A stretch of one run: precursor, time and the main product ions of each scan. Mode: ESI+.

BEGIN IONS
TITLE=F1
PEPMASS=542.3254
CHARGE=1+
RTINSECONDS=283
55.9351 153
151.9761 84
219.0598 84
265.0882 102
273.0780 156
278.0948 110
280.1119 999
281.1194 391
298.1243 190
299.1302 178
END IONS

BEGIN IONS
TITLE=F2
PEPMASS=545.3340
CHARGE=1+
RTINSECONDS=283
174.9902 461
185.0106 328
189.0056 999
199.0263 328
203.0207 570
229.0728 361
283.1190 457
299.1148 488
301.1310 315
317.1252 363
END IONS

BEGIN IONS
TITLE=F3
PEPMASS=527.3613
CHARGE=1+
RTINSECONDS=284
229.7858 33
265.1469 181
283.1579 999
301.1683 723
303.3387 68
319.1787 134
415.1404 32
527.3572 60
END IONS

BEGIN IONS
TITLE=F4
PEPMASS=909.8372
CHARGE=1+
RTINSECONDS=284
91.0546 298
212.2372 175
219.0664 111
304.2994 999
END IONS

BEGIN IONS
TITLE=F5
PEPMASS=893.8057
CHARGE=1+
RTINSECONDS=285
91.0546 275
212.2372 148
304.2995 999
END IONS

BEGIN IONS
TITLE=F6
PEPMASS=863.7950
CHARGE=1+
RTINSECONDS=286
91.0547 278
212.2373 184
303.3252 39
304.2996 999
END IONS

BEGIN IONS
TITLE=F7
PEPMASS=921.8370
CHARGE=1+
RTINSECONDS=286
91.0547 285
212.2371 183
219.1460 106
219.1719 80
303.3335 66
304.2995 999
305.3019 107
436.3417 36
580.3192 37
851.3536 34
END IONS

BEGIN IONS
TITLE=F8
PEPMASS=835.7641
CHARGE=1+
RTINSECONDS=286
58.0659 50
79.8706 32
91.0545 316
188.9167 33
212.2371 225
304.2994 999
304.3380 65
END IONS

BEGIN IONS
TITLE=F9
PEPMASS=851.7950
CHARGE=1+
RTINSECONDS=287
91.0546 253
212.2371 173
304.2993 999
END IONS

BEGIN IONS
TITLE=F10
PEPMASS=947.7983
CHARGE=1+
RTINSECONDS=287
91.0546 310
212.2370 203
304.2993 999
305.3026 49
END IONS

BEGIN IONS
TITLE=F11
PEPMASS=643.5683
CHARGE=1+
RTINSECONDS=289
58.0657 101
91.0546 298
212.2371 181
304.2994 999
END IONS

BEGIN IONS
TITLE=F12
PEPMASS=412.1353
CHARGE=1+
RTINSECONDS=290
69.0705 216
129.0115 60
154.0685 39
200.0736 44
213.0690 999
214.0530 699
281.1314 415
394.1253 37
412.1346 123
END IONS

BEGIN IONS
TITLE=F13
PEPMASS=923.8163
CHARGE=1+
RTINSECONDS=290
91.0546 290
212.2377 191
219.0472 135
219.0730 50
303.3209 41
304.2995 999
305.3022 66
394.2328 31
525.0784 33
782.3381 34
END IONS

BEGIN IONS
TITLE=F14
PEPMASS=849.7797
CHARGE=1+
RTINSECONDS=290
91.0547 257
212.2373 165
219.0524 43
304.2996 999
END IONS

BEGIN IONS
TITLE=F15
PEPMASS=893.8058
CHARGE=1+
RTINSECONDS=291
91.0546 308
212.2371 206
303.3082 33
303.3456 34
304.2995 999
END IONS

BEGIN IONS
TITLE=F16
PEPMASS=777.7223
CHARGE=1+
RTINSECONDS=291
58.0658 102
91.0547 324
212.2371 204
303.3073 32
303.3445 32
304.2995 999
END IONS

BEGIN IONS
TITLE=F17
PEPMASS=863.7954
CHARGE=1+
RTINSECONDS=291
91.0548 235
212.2375 203
219.0391 99
219.0651 49
303.3189 50
304.2995 999
END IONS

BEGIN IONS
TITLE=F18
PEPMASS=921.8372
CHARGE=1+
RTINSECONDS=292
91.0547 236
212.2371 172
219.2616 43
304.2996 999
END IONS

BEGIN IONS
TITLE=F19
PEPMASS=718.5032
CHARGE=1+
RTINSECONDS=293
58.0658 130
91.0546 355
212.2372 202
219.0477 144
219.0721 42
303.3354 34
304.2993 999
END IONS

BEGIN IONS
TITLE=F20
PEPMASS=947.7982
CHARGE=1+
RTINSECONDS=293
91.0546 325
212.2371 212
304.2994 999
305.3026 46
END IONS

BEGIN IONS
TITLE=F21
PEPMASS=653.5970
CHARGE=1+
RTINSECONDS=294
58.0657 119
91.0546 318
212.2370 197
304.2993 999
END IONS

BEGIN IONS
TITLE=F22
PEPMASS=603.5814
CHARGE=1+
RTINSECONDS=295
58.0658 101
91.0546 280
212.2370 187
304.2994 999
END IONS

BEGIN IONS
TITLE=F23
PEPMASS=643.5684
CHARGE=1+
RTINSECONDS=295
58.0658 106
91.0547 294
212.2371 196
304.2996 999
END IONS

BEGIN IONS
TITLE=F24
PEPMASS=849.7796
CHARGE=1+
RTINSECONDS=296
91.0546 276
212.2370 180
304.2993 999
END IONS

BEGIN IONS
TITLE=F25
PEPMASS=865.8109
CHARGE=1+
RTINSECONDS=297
91.0546 272
212.2372 187
304.2994 999
END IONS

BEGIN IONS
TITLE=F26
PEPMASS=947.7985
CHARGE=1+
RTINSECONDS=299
91.0546 292
212.2371 197
304.2994 999
305.3025 58
END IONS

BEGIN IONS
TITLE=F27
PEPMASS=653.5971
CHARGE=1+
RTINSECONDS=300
58.0658 125
91.0546 332
212.2371 208
304.2994 999
END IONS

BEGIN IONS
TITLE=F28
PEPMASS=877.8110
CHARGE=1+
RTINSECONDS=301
91.0546 249
212.2372 218
219.0454 95
303.3369 42
304.2994 999
END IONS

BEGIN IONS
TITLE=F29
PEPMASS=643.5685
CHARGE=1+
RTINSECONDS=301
58.0658 112
91.0546 295
212.2370 202
304.2994 999
385.1779 52
END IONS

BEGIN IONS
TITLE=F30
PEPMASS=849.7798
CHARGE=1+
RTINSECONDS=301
91.0546 274
212.2369 133
219.0250 71
219.0505 76
303.3133 33
304.2602 52
304.2994 999
304.3379 57
END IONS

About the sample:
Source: Streptomyces sp.
Mass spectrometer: Q Exactive HF
Run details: method: high mass range acquisition
Data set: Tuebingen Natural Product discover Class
